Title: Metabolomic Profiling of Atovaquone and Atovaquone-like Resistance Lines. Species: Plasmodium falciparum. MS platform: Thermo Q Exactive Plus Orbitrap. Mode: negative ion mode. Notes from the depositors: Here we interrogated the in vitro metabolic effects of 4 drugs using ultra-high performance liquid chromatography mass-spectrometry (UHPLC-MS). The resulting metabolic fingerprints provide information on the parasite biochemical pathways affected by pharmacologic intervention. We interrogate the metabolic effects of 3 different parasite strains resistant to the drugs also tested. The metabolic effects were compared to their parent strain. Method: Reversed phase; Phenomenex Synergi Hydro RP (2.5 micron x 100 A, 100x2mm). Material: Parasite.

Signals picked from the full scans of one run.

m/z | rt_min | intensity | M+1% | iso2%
318.192 | 14.93 | 9.2e4 | - | -
510.391 | 14.93 | 5.4e4 | - | -
203.093 | 14.94 | 2.5e5 | - | -
171.103 | 14.94 | 2.4e5 | - | -
427.390 | 14.94 | 1.1e5 | - | -
233.103 | 14.94 | 1.1e5 | - | -
172.134 | 14.94 | 1.0e5 | - | -
321.228 | 14.94 | 8.1e4 | - | -
485.396 | 14.94 | 6.6e4 | - | -
229.108 | 14.94 | 6.4e4 | - | -
308.172 | 14.94 | 5.0e4 | - | -
230.140 | 14.95 | 2.5e5 | - | -
168.067 | 14.95 | 2.3e5 | - | -
227.129 | 14.95 | 2.0e5 | - | -
368.154 | 14.95 | 1.1e5 | - | -
339.302 | 14.95 | 9.0e4 | - | -
377.275 | 14.95 | 5.8e4 | - | -
228.088 | 14.95 | 4.6e4 | - | -
154.051 | 14.96 | 2.6e5 | - | -
130.944 | 14.96 | 2.6e5 | - | -
155.002 | 14.96 | 1.9e5 | - | -
499.412 | 14.96 | 1.6e5 | 26 | -
196.134 | 14.96 | 1.5e5 | - | -
195.077 | 14.96 | 1.1e5 | - | -
189.113 | 14.96 | 8.7e4 | - | -
184.061 | 14.96 | 6.9e4 | - | -
310.170 | 14.96 | 6.4e4 | - | -
165.103 | 14.96 | 6.1e4 | - | -
284.991 | 14.96 | 5.5e4 | - | -
304.230 | 14.96 | 5.4e4 | - | -
181.009 | 14.96 | 5.4e4 | - | -
158.082 | 14.96 | 5.1e4 | - | -
310.239 | 14.96 | 4.8e4 | - | -
288.218 | 14.96 | 4.6e4 | - | -
259.166 | 14.97 | 3.2e5 | - | -
142.087 | 14.97 | 2.5e5 | - | -
375.279 | 14.97 | 1.4e5 | - | -
241.156 | 14.97 | 1.2e5 | - | -
223.145 | 14.97 | 8.4e4 | - | -
199.145 | 14.97 | 6.9e4 | - | -
501.391 | 14.97 | 5.8e4 | - | -
137.061 | 14.98 | 3.1e5 | 10 | -
311.234 | 14.98 | 7.2e4 | - | -
230.103 | 14.98 | 5.3e4 | - | -
360.240 | 14.99 | 1.2e5 | - | -
353.281 | 14.99 | 8.3e4 | - | -
234.090 | 14.99 | 7.1e4 | - | -
194.119 | 14.99 | 6.6e4 | - | -
151.040 | 14.99 | 5.9e4 | - | -
416.266 | 14.99 | 5.8e4 | - | -
302.234 | 14.99 | 5.6e4 | - | -
232.119 | 15.00 | 2.1e5 | - | -
260.170 | 15.00 | 5.1e4 | - | -
115.076 | 15.01 | 2.0e5 | - | -
187.145 | 15.01 | 9.5e4 | - | -
247.166 | 15.01 | 8.4e4 | - | -
281.223 | 15.02 | 1.2e5 | - | -
284.223 | 15.03 | 1.9e5 | - | -
256.228 | 15.03 | 1.7e5 | 18 | -
298.202 | 15.03 | 6.3e4 | - | -
314.234 | 15.04 | 3.2e5 | 20 | -
250.122 | 15.04 | 1.2e5 | - | -
199.109 | 15.04 | 6.9e4 | - | -
177.056 | 15.04 | 4.9e4 | - | -
213.077 | 15.05 | 9.1e4 | - | -
404.328 | 15.05 | 6.0e4 | - | -
245.139 | 15.06 | 5.7e4 | - | -
260.150 | 15.07 | 3.0e5 | 14 | 11
386.255 | 15.07 | 1.7e5 | - | -
175.061 | 15.07 | 1.6e5 | - | -
225.062 | 15.08 | 3.1e5 | - | -
212.093 | 15.08 | 1.6e5 | - | -
198.150 | 15.08 | 1.1e5 | - | -
233.103 | 15.08 | 9.8e4 | - | -
350.180 | 15.08 | 8.7e4 | - | -
372.239 | 15.08 | 8.4e4 | - | -
262.122 | 15.08 | 8.3e4 | - | -
488.334 | 15.08 | 6.7e4 | - | -
206.119 | 15.08 | 6.7e4 | - | -
289.177 | 15.09 | 9.6e4 | - | -
295.203 | 15.09 | 8.4e4 | - | -
326.158 | 15.09 | 7.5e4 | - | -
279.148 | 15.10 | 8.6e4 | - | -
179.035 | 15.10 | 5.0e4 | - | -
157.051 | 15.11 | 1.6e5 | - | -
164.035 | 15.11 | 1.3e5 | - | -
160.098 | 15.11 | 1.3e5 | - | -
357.313 | 15.12 | 5.5e4 | - | -
199.061 | 15.14 | 6.6e4 | - | -
415.318 | 15.15 | 2.1e5 | 24 | -
391.274 | 15.15 | 1.3e5 | - | -
355.297 | 15.16 | 1.4e5 | - | -
357.276 | 15.17 | 2.6e5 | - | -
138.092 | 15.17 | 1.8e5 | - | -
297.255 | 15.18 | 1.0e5 | - | -
200.093 | 15.19 | 2.0e5 | - | -
233.103 | 15.19 | 1.0e5 | - | -
287.198 | 15.20 | 2.9e5 | 17 | -
302.161 | 15.20 | 2.5e5 | 15 | -
391.310 | 15.20 | 6.7e4 | - | -
